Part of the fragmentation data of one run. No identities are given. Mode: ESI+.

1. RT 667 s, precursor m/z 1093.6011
70.0644 (44)
101.0699 (22)
199.1091 (12)
200.1375 (13)
227.1068 (16)
230.1198 (13)
245.1112 (29)
308.1952 (15)
314.1850 (17)
342.1783 (40)
344.1803 (75)
345.1837 (21)
355.1604 (17)
396.6973 (12)
410.2496 (16)
427.2713 (12)
454.2326 (18)
455.2659 (23)
467.2682 (12)
467.7772 (25)
472.2398 (20)
472.2969 (14)
486.2674 (16)
583.3229 (33)
584.3279 (16)
638.3503 (13)
747.3995 (14)
771.2416 (13)
906.5288 (14)
926.4850 (74)
927.4706 (14)
927.5032 (22)
934.5362 (17)
1025.5520 (13)
1032.5883 (20)
1093.6010 (100)

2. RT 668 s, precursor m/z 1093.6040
70.0656 (12)
86.0934 (6)
111.0731 (7)
120.0819 (7)
181.0992 (6)
199.1078 (9)
217.1344 (9)
227.1022 (29)
229.1168 (9)
247.1288 (6)
308.1951 (8)
314.1865 (9)
342.1767 (11)
344.1820 (57)
345.1846 (15)
455.2651 (9)
472.2407 (9)
472.2900 (7)
555.3280 (7)
583.3238 (18)
584.3256 (9)
620.3456 (11)
621.3084 (7)
638.3453 (9)
809.4141 (9)
865.4640 (9)
866.4672 (6)
922.0274 (6)
926.4895 (34)
927.4881 (24)
1026.5559 (9)
1032.5912 (13)
1033.5941 (11)
1071.1351 (7)
1085.0942 (6)
1093.6030 (100)

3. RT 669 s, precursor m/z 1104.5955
70.0641 (10)
86.0974 (6)
101.0710 (10)
119.0814 (9)
183.1497 (6)
195.1149 (6)
200.1377 (17)
227.1017 (10)
228.1320 (9)
229.1547 (6)
325.1861 (7)
344.1800 (9)
345.1822 (7)
472.2374 (7)
537.3100 (6)
639.3559 (8)
698.3843 (6)
703.8849 (6)
818.9432 (8)
819.4507 (9)
819.9449 (7)
820.4384 (6)
901.3298 (6)
932.4911 (12)
933.5294 (7)
948.4748 (12)
949.4747 (7)
990.5356 (16)
991.0288 (11)
991.5420 (15)
992.0317 (6)
1094.6008 (9)
1094.6321 (6)
1095.1113 (5)
1095.6188 (7)
1104.5947 (100)

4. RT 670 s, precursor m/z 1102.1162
70.0639 (32)
167.1171 (17)
199.1081 (29)
200.1372 (15)
227.1023 (50)
228.1327 (12)
230.1216 (14)
247.1267 (11)
344.1838 (76)
346.1899 (11)
455.2653 (22)
472.2405 (12)
472.2860 (11)
527.7970 (11)
537.3032 (11)
583.3219 (41)
584.3234 (13)
620.3453 (11)
621.3414 (13)
638.3577 (21)
639.3483 (10)
834.4600 (12)
866.4706 (14)
926.4838 (38)
927.4888 (15)
933.5230 (23)
948.4665 (11)
990.5324 (32)
991.0336 (42)
991.5400 (11)
1032.5939 (16)
1093.1017 (65)
1093.6038 (100)
1094.1044 (43)
1094.6025 (16)
1100.6018 (15)

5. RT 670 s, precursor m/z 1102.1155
70.0649 (47)
101.0699 (17)
141.1045 (15)
199.1104 (28)
200.1384 (21)
217.1329 (16)
227.1020 (55)
229.1180 (25)
245.1153 (14)
308.2001 (31)
344.1830 (49)
345.1823 (36)
409.2480 (16)
455.2650 (15)
472.2391 (17)
556.3271 (18)
583.3268 (40)
584.3279 (30)
638.3524 (38)
764.4250 (16)
819.4476 (17)
834.4681 (21)
865.4622 (18)
866.4889 (14)
905.5413 (19)
926.4890 (65)
927.4916 (48)
928.4977 (26)
990.5352 (36)
991.0330 (30)
1032.6022 (21)
1093.1012 (80)
1093.6077 (100)
1094.1064 (61)
1094.5997 (30)
1095.1044 (18)

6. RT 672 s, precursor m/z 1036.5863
70.0648 (35)
72.0819 (22)
87.0545 (11)
172.0817 (16)
181.0966 (16)
183.1481 (25)
195.0780 (11)
195.1144 (17)
199.1065 (20)
211.1460 (13)
227.1042 (33)
229.1181 (18)
296.1957 (15)
344.1816 (100)
358.2124 (20)
362.2268 (20)
410.2426 (17)
413.2638 (12)
427.2693 (22)
455.2654 (16)
486.2709 (21)
541.3076 (15)
555.3306 (14)
583.3203 (42)
610.3524 (11)
617.7548 (14)
701.8107 (14)
751.4344 (14)
796.6494 (17)
904.1193 (12)
926.4204 (11)
926.4894 (22)
934.5326 (14)
948.5648 (11)
977.5652 (11)
1036.5846 (62)

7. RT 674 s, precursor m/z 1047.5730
56.0489 (6)
70.0639 (18)
86.0958 (19)
130.1068 (6)
147.0755 (5)
159.0924 (9)
183.1499 (15)
199.1084 (11)
217.1348 (5)
229.1170 (7)
229.1550 (5)
318.1653 (6)
344.1794 (19)
375.2416 (5)
472.2342 (6)
487.2720 (6)
519.6774 (5)
584.3185 (5)
672.8517 (6)
777.9144 (5)
818.9552 (13)
858.9748 (5)
948.4731 (5)
978.8783 (5)
990.5350 (6)
993.1144 (6)
1000.5372 (5)
1014.9440 (6)
1030.7866 (6)
1033.6222 (8)
1033.8239 (5)
1034.1350 (6)
1034.2980 (6)
1037.5857 (7)
1038.0952 (7)
1047.5767 (100)

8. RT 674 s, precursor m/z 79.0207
45.9860 (4)
46.9943 (11)
48.9723 (4)
51.4763 (5)
61.0101 (4)
62.0183 (15)
62.9894 (8)
63.9974 (100)
64.1627 (3)
79.0212 (31)

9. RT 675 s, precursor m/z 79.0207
46.9937 (7)
48.9751 (5)
61.0097 (17)
62.0182 (7)
62.9888 (16)
63.0204 (4)
63.9972 (100)
65.0001 (4)
79.0211 (43)

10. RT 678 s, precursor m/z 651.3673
70.0648 (100)
71.0672 (5)
74.0594 (4)
82.0643 (3)
86.0959 (6)
99.0554 (4)
110.0697 (4)
116.0682 (4)
130.0512 (19)
131.0555 (4)
139.0455 (3)
141.0675 (3)
147.0776 (9)
148.0812 (4)
151.0344 (3)
163.0875 (3)
166.0947 (3)
169.1340 (3)
171.0231 (4)
199.0889 (3)
205.0549 (4)
205.0836 (4)
220.1167 (4)
244.1303 (75)
245.1341 (11)
247.0934 (4)
278.1074 (3)
281.1881 (4)
309.1819 (18)
348.1829 (3)
408.2507 (6)
512.1517 (3)
533.3518 (3)
547.2480 (3)
616.2715 (3)
640.2911 (3)

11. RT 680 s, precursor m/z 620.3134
70.0644 (100)
71.0680 (25)
72.0713 (13)
73.0839 (13)
74.0612 (13)
94.0665 (14)
105.0678 (20)
116.0708 (14)
130.0482 (21)
133.0595 (13)
155.0620 (14)
155.0795 (17)
169.0776 (27)
177.1165 (14)
211.1231 (12)
211.1374 (12)
212.1261 (13)
225.1064 (12)
230.1127 (61)
231.1217 (14)
252.1317 (17)
264.1725 (22)
275.1187 (19)
365.2151 (16)
365.2342 (15)
367.2247 (12)
374.1852 (12)
377.9583 (12)
402.1730 (13)
440.1551 (12)
484.5846 (12)
492.2708 (13)
496.2848 (13)
506.7388 (13)
543.8373 (12)
554.7900 (13)

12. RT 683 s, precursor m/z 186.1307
59.0317 (5)
61.0101 (100)
62.0096 (2)
65.0379 (2)
73.0460 (2)
75.0251 (2)
76.0241 (2)
77.0045 (3)
77.0374 (3)
79.0208 (3)
89.0412 (15)
90.0445 (2)
92.0474 (2)
92.0534 (2)
99.0624 (13)
100.9344 (3)
103.0552 (1)
104.0513 (4)
113.0386 (2)
113.9672 (4)
115.0562 (6)
116.0526 (2)
117.0457 (2)
117.0745 (2)
119.0589 (2)
120.0423 (2)
127.0938 (3)
128.0492 (4)
128.0993 (2)
145.0748 (2)
145.1028 (6)
170.0634 (3)
184.0639 (2)

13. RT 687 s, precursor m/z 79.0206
45.9861 (3)
46.9940 (6)
47.9668 (3)
61.0109 (15)
62.0192 (6)
62.9892 (6)
63.9974 (100)
64.9702 (3)
79.0208 (44)

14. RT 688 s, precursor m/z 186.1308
45.0135 (3)
46.9865 (2)
56.9401 (2)
59.0302 (4)
59.9998 (2)
61.0100 (100)
62.0095 (7)
62.9883 (2)
65.0366 (2)
70.0635 (2)
71.0321 (2)
75.0269 (2)
76.0175 (2)
76.0307 (2)
79.0208 (3)
83.0853 (2)
85.0471 (2)
90.0332 (4)
99.0612 (12)
99.0724 (2)
104.0476 (2)
114.0336 (2)
115.0578 (3)
116.0494 (2)
117.0456 (1)
117.0567 (3)
118.0656 (2)
118.0807 (2)
127.0959 (4)
128.9638 (2)
135.0832 (2)
142.0649 (3)
144.0466 (2)
145.1056 (3)
146.0599 (2)
163.1149 (4)

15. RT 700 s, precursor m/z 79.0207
46.9937 (2)
48.9742 (15)
51.4770 (2)
60.9743 (2)
61.0101 (16)
61.1193 (1)
62.0195 (4)
62.9890 (4)
63.9975 (100)
64.9686 (1)
72.9908 (2)
74.4838 (2)
79.0211 (56)

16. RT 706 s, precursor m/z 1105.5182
70.0657 (22)
71.0680 (23)
101.0748 (12)
131.1199 (12)
180.9007 (11)
181.9557 (11)
212.1042 (13)
213.0865 (13)
232.0826 (11)
255.1102 (10)
262.1516 (19)
267.1533 (11)
380.1584 (17)
391.1510 (11)
417.1625 (12)
423.1986 (11)
448.2208 (12)
458.2348 (15)
501.2463 (18)
501.2722 (18)
527.2976 (28)
556.2517 (14)
556.6481 (13)
603.3259 (18)
622.7142 (10)
681.3209 (12)
745.0484 (12)
771.4031 (12)
792.4460 (11)
865.4490 (20)
892.4327 (11)
937.4828 (11)
1009.4847 (10)
1033.5281 (12)
1060.9728 (14)
1105.5189 (100)

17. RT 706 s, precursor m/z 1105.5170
70.0647 (9)
84.0453 (8)
98.0583 (7)
136.0755 (10)
137.0685 (8)
155.0820 (13)
187.0712 (7)
202.0888 (8)
213.0981 (8)
229.1578 (13)
234.1353 (10)
359.2042 (15)
360.2169 (10)
419.1593 (10)
425.2231 (8)
456.2571 (12)
501.2475 (13)
501.2780 (8)
527.2996 (21)
528.2936 (8)
561.2548 (9)
571.2797 (9)
603.3276 (13)
654.2930 (8)
655.3226 (10)
709.3546 (9)
755.3384 (8)
771.4111 (11)
788.4025 (8)
865.4462 (11)
866.4473 (11)
941.5069 (9)
963.4485 (8)
1033.5399 (14)
1085.5342 (10)
1105.5164 (100)

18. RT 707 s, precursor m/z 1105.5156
56.0477 (18)
61.0123 (13)
70.0652 (20)
92.0452 (12)
101.0745 (14)
126.0553 (13)
166.0563 (12)
172.0650 (12)
172.1069 (14)
173.0987 (13)
229.1200 (15)
246.0922 (12)
266.1224 (13)
288.0632 (17)
357.1884 (15)
359.2083 (29)
360.2072 (22)
393.1920 (17)
437.2148 (15)
502.2610 (13)
511.2679 (12)
527.2897 (17)
603.3274 (19)
604.3275 (19)
655.3295 (16)
656.3163 (13)
659.3428 (13)
674.3604 (14)
700.3471 (20)
793.3648 (12)
806.8595 (15)
865.4601 (21)
866.4576 (13)
1086.5332 (13)
1088.5187 (13)
1105.5143 (100)

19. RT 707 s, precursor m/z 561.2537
70.0666 (9)
72.0807 (13)
80.9466 (5)
81.0355 (7)
84.0816 (5)
93.0690 (8)
105.0760 (7)
109.0654 (7)
136.0076 (5)
136.0766 (8)
146.0598 (5)
167.0859 (6)
168.1084 (5)
197.0947 (7)
214.0151 (5)
215.0939 (8)
229.1549 (5)
233.0891 (5)
267.1132 (6)
273.0932 (8)
288.0849 (6)
301.1385 (5)
363.0955 (6)
375.1692 (7)
389.2340 (5)
430.1913 (5)
433.2186 (5)
476.7414 (5)
498.7216 (5)
503.2877 (6)
525.2617 (11)
530.5792 (8)
539.7697 (8)
553.2637 (6)
554.2653 (5)
561.2535 (100)

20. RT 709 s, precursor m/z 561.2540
70.0661 (9)
72.0786 (5)
82.9469 (6)
90.9803 (6)
108.0793 (7)
110.0723 (6)
113.0042 (6)
155.0821 (6)
184.1484 (7)
196.0750 (5)
222.0557 (5)
245.1165 (8)
248.0832 (6)
251.1089 (8)
265.1111 (5)
284.1399 (5)
291.0786 (5)
301.0558 (5)
310.1505 (9)
336.6695 (5)
349.6722 (6)
373.6622 (9)
384.2304 (5)
397.1560 (5)
399.7022 (10)
418.1363 (7)
441.7159 (9)
460.1776 (5)
479.7123 (6)
481.2102 (6)
512.2322 (6)
526.2631 (6)
541.2568 (6)
547.2633 (7)
553.2745 (5)
561.2513 (100)

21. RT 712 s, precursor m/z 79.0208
45.9775 (3)
45.9854 (6)
46.9942 (12)
48.9727 (5)
61.0116 (21)
61.9809 (4)
62.0169 (6)
63.9978 (100)
64.7351 (2)
64.9989 (3)
68.4996 (2)
79.0215 (71)

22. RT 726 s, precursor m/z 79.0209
46.9948 (4)
48.9738 (5)
60.4798 (2)
61.0105 (12)
62.0180 (4)
62.9893 (3)
63.9970 (100)
64.9691 (4)
65.4785 (3)
72.9896 (3)
79.0207 (22)

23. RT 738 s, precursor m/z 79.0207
46.9958 (2)
59.9787 (2)
60.4813 (2)
61.0101 (10)
62.0176 (4)
62.9900 (3)
63.9970 (100)
67.9935 (4)
79.0209 (37)

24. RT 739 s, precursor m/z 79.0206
46.9939 (20)
49.8176 (3)
61.0101 (8)
62.0180 (13)
62.9898 (9)
63.9568 (3)
63.9976 (100)
79.0223 (11)

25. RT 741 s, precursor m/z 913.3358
84.0799 (1)
86.0964 (3)
100.1143 (1)
110.0694 (1)
121.0380 (1)
225.1277 (2)
343.0830 (14)
344.0630 (1)
344.0868 (2)
359.0470 (1)
360.0458 (1)
369.0632 (48)
370.0671 (8)
416.1124 (1)
468.1684 (100)
469.1716 (22)
470.1692 (5)
471.1641 (1)
502.1414 (1)

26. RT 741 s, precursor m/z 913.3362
100.1115 (1)
167.0181 (1)
343.0836 (10)
344.0858 (3)
345.0725 (2)
369.0633 (48)
370.0660 (7)
371.0625 (3)
468.1679 (100)
469.1713 (25)
470.1684 (5)
471.1729 (1)

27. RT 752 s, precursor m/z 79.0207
46.9920 (1)
48.9722 (1)
51.4761 (2)
61.0104 (12)
62.0185 (3)
62.9918 (2)
63.9975 (100)
64.0226 (2)
65.0013 (1)
67.5095 (2)
79.0205 (43)

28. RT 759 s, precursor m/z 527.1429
70.0633 (11)
120.0442 (11)
185.0963 (19)
186.1035 (9)
209.0792 (8)
209.9920 (11)
224.0404 (24)
243.0582 (9)
250.0733 (10)
250.1857 (17)
267.1918 (10)
275.0642 (100)
281.1388 (7)
291.1248 (8)
297.2459 (7)
298.1262 (9)
298.9284 (10)
309.1759 (9)
360.1333 (7)
367.1288 (13)
382.1777 (7)
384.0944 (7)
388.0359 (14)
392.2150 (7)
408.1364 (8)
409.1884 (9)
412.6892 (12)
435.1948 (12)
451.0195 (8)
457.2677 (7)
459.1729 (12)
481.2333 (6)
485.1504 (6)
485.1783 (12)
504.1687 (6)
521.1852 (9)

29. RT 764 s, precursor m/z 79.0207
46.9934 (16)
48.9742 (20)
61.0106 (22)
62.0186 (15)
63.9975 (100)
79.0203 (49)

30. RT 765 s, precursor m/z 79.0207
46.9937 (5)
47.9639 (4)
48.9738 (10)
60.9733 (5)
61.0108 (9)
62.0167 (4)
62.9892 (14)
63.9974 (100)
79.0207 (50)

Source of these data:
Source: Pseudomonas aeruginosa
Mass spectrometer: timsTOF Pro
Study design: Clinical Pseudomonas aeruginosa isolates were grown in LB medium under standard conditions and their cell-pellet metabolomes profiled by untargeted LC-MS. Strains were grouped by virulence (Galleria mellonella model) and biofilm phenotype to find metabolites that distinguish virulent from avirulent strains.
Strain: isolate MHH16563
Time: grown to OD600 about 2
Extract: methanol
Material: bacterial cell pellet
Method: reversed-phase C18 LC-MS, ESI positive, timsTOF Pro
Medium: LB medium
Data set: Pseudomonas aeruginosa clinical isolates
